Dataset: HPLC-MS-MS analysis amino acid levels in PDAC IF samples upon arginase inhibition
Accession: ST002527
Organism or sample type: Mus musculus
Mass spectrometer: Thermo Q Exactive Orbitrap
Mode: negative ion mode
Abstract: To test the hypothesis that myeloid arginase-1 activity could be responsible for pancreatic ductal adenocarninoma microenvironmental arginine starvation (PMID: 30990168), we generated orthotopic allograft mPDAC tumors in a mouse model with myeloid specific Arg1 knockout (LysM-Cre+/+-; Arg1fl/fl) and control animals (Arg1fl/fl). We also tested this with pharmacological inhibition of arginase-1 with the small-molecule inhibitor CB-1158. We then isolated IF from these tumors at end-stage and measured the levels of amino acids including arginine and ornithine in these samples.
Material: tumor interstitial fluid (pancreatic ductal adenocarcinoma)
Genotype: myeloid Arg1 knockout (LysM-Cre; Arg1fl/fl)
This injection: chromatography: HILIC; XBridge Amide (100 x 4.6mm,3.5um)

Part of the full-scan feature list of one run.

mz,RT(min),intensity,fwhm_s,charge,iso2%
314.9801,4.39,1.1e5,23,-,-
84.9515,4.39,1.0e5,32,-,-
400.0031,4.39,5.1e4,12,-,-
286.9117,4.39,4.1e4,22,-,-
235.9738,4.39,4.1e4,36,-,-
173.9868,4.39,3.1e4,6,-,-
120.0205,4.39,2.9e4,16,-,-
150.0562,4.39,2.8e4,44,-,-
91.0506,4.39,2.7e4,76,-,-
168.9142,4.39,2.4e4,25,-,-
189.9898,4.39,2.2e4,9,-,-
193.0870,4.39,2.1e4,6,-,-
126.9100,4.42,1.7e5,38,-,-
141.0227,4.42,9.3e4,58,-,-
179.0116,4.42,9.1e4,20,-,-
202.9877,4.42,4.2e4,30,-,-
126.0310,4.42,2.6e4,64,-,-
374.9927,4.42,2.4e4,12,-,-
336.9107,4.42,2.3e4,22,-,-
334.9132,4.42,2.3e4,9,-,-
231.9921,4.44,2.0e5,23,-,-
218.0064,4.44,1.7e5,22,-,-
237.9945,4.44,1.4e5,14,-,-
299.0064,4.44,9.8e4,17,-,-
142.9752,4.44,9.1e4,55,-,-
238.9939,4.44,8.7e4,52,-,-
287.0020,4.44,5.2e4,23,-,-
174.0990,4.44,4.3e4,79,-,-
126.9141,4.44,3.0e4,17,-,-
336.9713,4.44,3.0e4,23,-,-
293.0046,4.44,3.0e4,12,-,-
119.0253,4.44,2.4e4,70,-,-
126.9451,4.47,3.6e4,10,-,-
126.9160,4.47,2.6e4,28,-,-
352.9452,4.47,2.4e4,31,-,-
187.0016,4.47,2.4e4,44,-,-
166.9839,4.47,2.3e4,12,-,-
243.0099,4.47,2.3e4,22,-,-
86.0251,4.47,2.2e4,22,-,-
126.9128,4.49,4.4e4,36,-,-
309.0745,4.49,3.5e4,25,-,-
255.2189,4.49,3.0e4,28,-,-
396.9834,4.49,2.6e4,13,-,-
135.0312,4.49,2.4e4,16,-,-
180.0417,4.49,2.1e4,28,-,-
127.9966,4.49,1.9e4,13,-,-
183.0494,4.49,1.8e4,13,-,-
126.9002,4.52,1.9e5,36,-,-
126.9435,4.52,7.5e4,30,-,-
156.9841,4.52,6.1e4,32,-,-
127.0551,4.52,4.4e4,30,-,-
119.0306,4.52,3.4e4,126,-,-
126.8953,4.52,3.3e4,33,-,-
241.0120,4.52,3.3e4,26,-,-
412.9578,4.52,2.4e4,14,-,-
311.9747,4.52,2.0e4,12,-,-
332.2678,4.52,1.7e4,15,-,-
126.9013,4.54,1.5e5,32,-,-
143.0212,4.54,8.7e4,74,-,-
126.9213,4.54,3.4e4,38,-,-
100.9336,4.54,2.6e4,29,-,-
192.0668,4.54,1.9e4,13,-,-
104.0353,4.54,1.6e4,51,-,-
247.8097,4.56,2.6e5,20,-,-
127.0013,4.56,1.6e5,54,-,-
178.8805,4.56,1.4e5,23,-,-
223.0199,4.56,1.4e5,35,-,-
249.8078,4.56,1.0e5,22,-,-
126.9114,4.56,7.4e4,35,-,-
380.7143,4.56,6.9e4,31,-,-
180.8789,4.56,6.9e4,22,-,-
171.0276,4.56,4.1e4,52,-,-
94.0298,4.56,3.0e4,118,-,-
162.8392,4.56,2.7e4,37,-,-
149.0245,4.56,2.5e4,20,-,-
77.0287,4.56,2.0e4,29,-,-
238.9868,4.56,1.9e4,6,-,-
193.0871,4.56,1.8e4,6,-,-
65.0162,4.56,1.7e4,10,-,-
182.0460,4.59,1.9e5,44,-,-
167.9318,4.59,4.3e4,36,-,-
159.8694,4.59,2.5e4,26,-,-
187.0143,4.59,2.3e4,16,-,-
66.0113,4.59,2.1e4,16,-,-
242.0072,4.61,1.7e5,32,-,-
130.9442,4.61,5.7e4,42,-,-
320.9972,4.61,2.4e4,23,-,-
129.0506,4.64,4.1e4,23,-,-
129.0600,4.64,3.6e4,31,-,-
180.0666,4.64,2.5e4,29,-,-
318.9322,4.64,1.9e4,22,-,-
141.0364,4.64,1.9e4,26,-,-
211.0587,4.66,9.2e4,34,-,-
227.0328,4.66,7.0e4,25,-,-
60.0197,4.66,4.7e4,13,-,-
214.0333,4.66,3.7e4,22,-,-
135.0759,4.66,2.8e4,42,-,-
148.0617,4.66,2.6e4,15,-,-
211.8826,4.69,1.2e5,31,-,-
235.9535,4.69,4.7e4,29,-,-
202.0510,4.69,3.3e4,32,-,-
300.8705,4.69,2.4e4,16,-,-
169.0176,4.69,2.4e4,34,-,-
227.8565,4.69,2.4e4,26,-,-
186.1136,4.69,1.8e4,16,-,-
181.0507,4.71,4.3e4,34,-,-
195.0792,4.71,4.0e4,20,-,-
171.0776,4.71,2.4e4,31,-,-
209.0818,4.71,2.3e4,9,-,-
115.9208,4.71,2.2e4,34,-,-
135.0313,4.71,2.0e4,25,-,-
126.8676,4.73,4.5e4,35,-,-
129.0194,4.76,4.9e5,36,-,-
383.2442,4.76,7.4e4,16,-,-
140.9729,4.76,3.3e4,28,-,-
119.0394,4.76,2.6e4,59,-,-
238.9868,4.76,1.9e4,13,-,-
120.0204,4.76,1.9e4,29,-,-
201.9817,4.78,2.6e4,42,-,-
160.8420,4.78,2.4e4,39,-,-
66.0109,4.78,1.7e4,29,-,-
125.0435,4.78,1.7e4,15,-,-
114.0561,4.81,6.3e5,148,-,-
261.8127,4.81,2.5e5,42,-,-
126.8891,4.81,4.3e4,29,-,-
89.0151,4.81,2.5e4,12,-,-
62.0015,4.81,2.5e4,19,-,-
140.9979,4.81,2.4e4,12,-,-
140.0354,4.81,2.1e4,64,-,-
96.9696,4.81,1.7e4,15,-,-
195.9331,4.81,1.5e4,18,-,-
259.8131,4.83,2.7e5,42,-,-
130.9922,4.83,8.2e4,45,-,-
353.0733,4.83,6.4e4,15,-,-
119.0315,4.83,2.2e4,55,-,-
190.8594,4.83,2.1e4,13,-,-
434.2665,4.83,1.8e4,22,-,-
198.9077,4.83,1.7e4,7,-,-
175.0248,4.86,5.4e4,41,-,-
209.9491,4.88,6.5e5,32,1,14
316.7393,4.88,5.0e5,26,-,-
224.8035,4.88,3.1e5,28,-,-
197.8080,4.88,2.1e5,34,-,-
318.7375,4.88,2.1e5,25,-,-
226.8302,4.88,6.5e4,16,-,-
443.6439,4.88,5.4e4,25,-,-
140.9712,4.88,3.5e4,44,-,-
127.9966,4.88,1.7e4,20,-,-
226.8012,4.90,2.0e5,29,-,-
465.1662,4.90,1.9e5,16,1,-
141.0113,4.90,9.2e4,23,-,-
141.0228,4.90,7.4e4,31,-,-
141.0124,4.90,6.5e4,10,-,-
156.9841,4.90,4.7e4,29,-,-
126.9447,4.90,4.1e4,6,-,-
129.0509,4.90,4.0e4,37,-,-
228.7987,4.90,4.0e4,28,-,-
182.9302,4.90,3.9e4,28,-,-
219.9775,4.90,3.6e4,41,-,-
255.8220,4.90,3.6e4,18,-,-
466.1564,4.90,3.0e4,12,-,-
257.8193,4.90,3.0e4,22,-,-
351.7082,4.90,2.8e4,25,-,-
353.7059,4.90,2.8e4,25,-,-
173.0821,4.90,1.7e4,12,-,-
142.0410,4.93,3.3e4,125,-,-
113.0609,4.93,2.3e4,29,-,-
225.1608,4.93,2.0e4,21,-,-
89.0026,4.95,2.8e4,28,-,-
191.8581,4.95,2.2e4,35,-,-
110.9758,4.98,1.6e5,53,-,-
169.8768,4.98,6.0e4,6,-,-
487.3060,4.98,6.0e4,19,1,36
256.9705,4.98,4.2e4,19,-,-
374.2218,4.98,3.2e4,28,-,-
89.0475,4.98,3.1e4,32,-,-
111.9614,4.98,2.9e4,51,-,-
65.0162,4.98,1.9e4,13,-,-
303.0722,5.00,1.8e5,18,1,-
136.8632,5.00,1.3e5,31,-,-
288.1565,5.00,8.3e4,29,-,-
401.2411,5.00,4.9e4,28,-,-
189.8615,5.00,3.2e4,29,-,-
180.0378,5.00,2.0e4,16,-,-
87.0203,5.00,1.8e4,16,-,-
132.8679,5.03,4.4e5,31,-,-
169.8341,5.03,1.4e5,29,-,-
267.1965,5.03,5.3e4,26,-,-
158.8710,5.03,4.2e4,31,-,-
160.8684,5.03,4.2e4,22,-,-
270.7782,5.03,3.4e4,12,-,-
268.7788,5.03,3.1e4,24,-,-
165.0410,5.03,2.0e4,23,-,-
86.0252,5.03,2.0e4,34,-,-
114.9207,5.03,2.0e4,16,-,-
195.8109,5.05,1.7e5,37,-,-
199.8050,5.05,1.2e5,34,-,-
171.8317,5.05,7.7e4,29,-,-
236.9528,5.05,2.3e4,13,-,-
201.8021,5.05,2.3e4,25,-,-
173.8288,5.05,2.2e4,9,-,-
148.9244,5.05,1.7e4,25,-,-
167.8368,5.08,1.2e5,29,-,-
141.0113,5.08,8.1e4,38,-,-
210.9898,5.08,3.0e4,16,-,-
326.1110,5.08,2.0e4,28,-,-
158.1268,5.08,1.5e4,22,-,-
134.8653,5.12,2.8e5,29,-,-
125.9002,5.12,1.4e5,53,-,-
105.0457,5.12,1.2e5,165,-,-
114.9362,5.12,1.1e5,6,-,-
61.9898,5.12,6.0e4,19,-,-
112.0147,5.12,2.1e4,18,-,-
169.8776,5.15,1.1e5,62,-,-
236.0167,5.15,3.6e4,6,-,-
255.2469,5.15,2.4e4,24,-,-
112.9993,5.15,2.2e4,28,-,-
249.0074,5.15,1.9e4,23,-,-
299.2593,5.15,1.8e4,9,-,-
150.9224,5.15,1.5e4,22,-,-
121.0409,5.17,1.6e4,13,-,-
122.0724,5.17,1.5e4,18,-,-
66.0114,5.20,1.6e4,21,-,-
216.8804,5.22,3.7e4,15,-,-
176.8434,5.22,2.3e4,12,-,-
265.1811,5.22,2.3e4,25,-,-
141.0076,5.22,1.8e4,12,-,-
225.7959,5.22,1.8e4,15,-,-
128.0531,5.22,1.7e4,18,-,-
135.8949,5.25,6.9e5,26,1,28
241.1809,5.25,3.4e5,28,1,-
132.9003,5.25,3.0e5,28,-,-
243.8993,5.25,2.6e5,10,-,-
143.9915,5.25,2.2e5,54,-,-
153.8687,5.25,1.3e5,28,-,-
161.9136,5.25,9.3e4,13,-,-
245.8948,5.25,9.1e4,10,-,-
225.9267,5.25,6.7e4,15,-,-
164.9381,5.25,5.3e4,19,-,-
138.8901,5.25,5.3e4,26,-,-
92.0256,5.25,4.4e4,77,-,-
148.9702,5.25,3.6e4,44,-,-
62.9853,5.25,3.4e4,34,-,-
124.9840,5.25,3.3e4,29,-,-
223.7983,5.25,2.9e4,25,-,-
218.8764,5.25,2.5e4,29,-,-
311.9747,5.25,1.9e4,16,-,-
162.9400,5.27,7.3e5,21,-,-
63.9925,5.27,7.4e4,34,-,-
171.8744,5.27,4.1e4,64,-,-
364.8435,5.27,2.5e4,12,-,-
308.9111,5.27,2.5e4,13,-,-
337.8244,5.27,2.3e4,12,-,-
348.8694,5.27,2.3e4,6,-,-
255.2190,5.27,2.3e4,22,-,-
221.8007,5.27,2.2e4,22,-,-
321.8501,5.27,2.2e4,12,-,-
154.8689,5.27,1.9e4,10,-,-
220.8986,5.27,1.7e4,12,-,-
73.0296,5.30,5.1e5,234,1,-
158.9119,5.30,4.0e5,59,-,-
160.9115,5.30,3.7e5,56,-,-
167.8777,5.30,1.3e5,64,-,-
243.1965,5.30,9.4e4,23,1,-
155.8657,5.30,9.1e4,26,-,-
263.0157,5.30,5.5e4,16,-,-
109.0043,5.30,4.7e4,86,-,-
254.0153,5.30,4.4e4,32,-,-
134.9002,5.30,3.9e4,22,-,-
263.8914,5.30,3.7e4,10,-,-
61.9904,5.30,2.7e4,15,-,-
236.0782,5.30,2.4e4,21,-,-
147.9630,5.30,2.2e4,40,-,-
247.9176,5.30,2.1e4,12,-,-
236.8725,5.30,2.0e4,22,-,-
134.9370,5.30,1.9e4,21,-,-
150.8897,5.30,1.6e4,21,-,-
134.8906,5.32,3.4e4,12,-,-
124.0517,5.32,2.9e4,16,-,-
97.0406,5.32,2.5e4,54,-,-
115.0513,5.32,1.8e4,27,-,-
60.0296,5.32,1.6e4,27,-,-
159.9654,5.35,1.9e5,43,-,-
106.0410,5.35,8.1e4,16,-,-
110.0360,5.35,1.8e4,10,-,-
135.9210,5.37,5.4e5,15,-,-
158.9391,5.37,3.8e5,32,-,-
383.0028,5.37,5.1e4,13,-,-
325.1846,5.37,4.9e4,51,-,-
105.9604,5.37,4.5e4,67,-,-
141.0623,5.37,3.5e4,32,-,-
123.0565,5.37,2.6e4,63,-,-
337.1426,5.37,1.9e4,7,-,-
79.0304,5.37,1.8e4,21,-,-
465.3069,5.37,1.5e4,13,-,-
132.9465,5.40,6.4e5,10,-,-
108.9020,5.40,6.0e5,7,-,-
119.9470,5.40,5.4e5,24,-,-
92.9280,5.40,4.4e5,6,-,-
110.8990,5.40,4.0e5,6,-,-
69.0095,5.40,3.9e5,77,-,-
94.9251,5.40,2.8e5,6,-,-
118.9696,5.40,2.7e5,9,-,-
91.0303,5.40,2.6e5,99,-,-
219.0146,5.40,2.0e5,29,-,-
121.9441,5.40,1.9e5,13,-,-
134.9435,5.40,1.8e5,9,-,-
137.9180,5.40,1.5e5,13,-,-
160.9355,5.40,1.1e5,21,-,-
254.9680,5.40,7.9e4,72,-,-
159.9393,5.40,7.6e4,29,-,-
141.0229,5.40,6.8e4,10,-,-
156.9841,5.40,4.5e4,55,-,-
175.0014,5.40,2.6e4,9,-,-
113.0551,5.40,2.5e4,38,-,-
209.8536,5.40,2.3e4,13,-,-
399.0070,5.40,2.0e4,9,-,-
211.8508,5.40,2.0e4,6,-,-
111.0088,5.42,3.7e5,25,-,-
347.0259,5.42,2.5e5,12,-,-
115.0037,5.42,1.6e5,26,-,-
156.9636,5.42,1.6e5,10,-,-
130.9574,5.42,1.5e5,9,-,-
216.0149,5.42,1.3e5,16,-,-
289.0563,5.42,1.3e5,12,-,-
117.9288,5.42,1.0e5,12,-,-
156.9977,5.42,8.2e4,17,-,-
413.1824,5.42,7.6e4,6,-,-
391.9778,5.42,6.0e4,12,-,-
311.1687,5.42,5.3e4,55,-,-
135.9451,5.42,4.8e4,10,-,-
398.0319,5.42,4.0e4,77,-,-
191.1078,5.42,3.3e4,29,-,-
190.0358,5.42,2.1e4,6,-,-
165.0194,5.44,2.6e5,23,-,-
177.0405,5.44,2.4e5,10,-,-
241.0306,5.44,1.3e5,7,-,-
251.1418,5.44,8.8e4,7,-,-
301.0516,5.44,8.1e4,13,-,-
241.0121,5.44,7.9e4,7,-,-
227.1654,5.44,6.1e4,9,-,-
387.1671,5.44,5.7e4,7,-,-
293.1758,5.44,4.5e4,13,-,-
404.3388,5.44,4.1e4,6,-,-
96.0092,5.44,3.8e4,84,-,-
311.2956,5.44,3.6e4,58,-,-
126.9360,5.44,3.5e4,6,-,-
243.0087,5.44,3.0e4,11,-,-
165.0922,5.47,7.3e5,6,1,-
237.1496,5.47,5.8e5,7,-,-
333.1112,5.47,4.0e5,9,1,26
241.0722,5.47,3.0e5,7,2,-
497.1670,5.47,2.3e5,9,1,-
255.0879,5.47,1.7e5,6,-,-
141.0921,5.47,1.5e5,10,-,-
181.0508,5.47,1.4e5,7,-,-
447.1347,5.47,1.4e5,7,-,-
191.0562,5.47,1.3e5,9,-,-
267.0904,5.47,1.1e5,10,-,-
483.1520,5.47,1.0e5,6,-,-
249.0772,5.47,9.3e4,6,-,-
481.1874,5.47,8.6e4,6,-,-
163.0612,5.47,8.5e4,7,-,-
315.2545,5.47,7.8e4,7,-,-
313.2383,5.47,7.4e4,7,-,-
180.0668,5.47,6.6e4,9,-,-
163.0401,5.47,6.4e4,10,-,-
337.2384,5.47,5.7e4,9,-,-
234.0643,5.47,5.6e4,7,-,-
361.1506,5.47,3.3e4,7,-,-
185.1184,5.49,6.7e5,7,1,-
190.9487,5.49,5.7e5,6,-,-
209.0948,5.49,4.6e5,6,-,-
481.2811,5.49,4.2e5,4,-,-
333.2074,5.49,4.1e5,7,1,-
207.1027,5.49,3.8e5,6,-,-
202.0510,5.49,3.7e5,6,-,-
211.1340,5.49,3.4e5,7,-,-
163.0766,5.49,3.0e5,6,-,-
253.1446,5.49,2.8e5,6,-,-
353.2338,5.49,2.8e5,9,1,-
227.0327,5.49,2.6e5,7,-,-
414.2137,5.49,2.3e5,7,-,-
211.0587,5.49,2.1e5,7,-,-
483.1767,5.49,1.8e5,7,-,-
135.0759,5.49,1.6e5,6,-,-
315.1965,5.49,1.5e5,7,-,-
171.0776,5.49,1.5e5,6,-,-
290.1972,5.49,1.4e5,6,-,-
335.2232,5.49,1.3e5,9,1,-
205.1598,5.49,1.3e5,48,1,-
183.1026,5.49,1.2e5,9,-,-
270.2075,5.49,1.2e5,6,-,-
321.0830,5.49,1.2e5,6,-,-
244.1376,5.49,1.1e5,6,-,-
317.1971,5.49,1.1e5,6,-,-
192.9458,5.49,1.1e5,6,-,-
250.1660,5.49,9.7e4,7,-,-
467.2030,5.49,8.5e4,7,-,-
201.1498,5.49,8.3e4,7,-,-
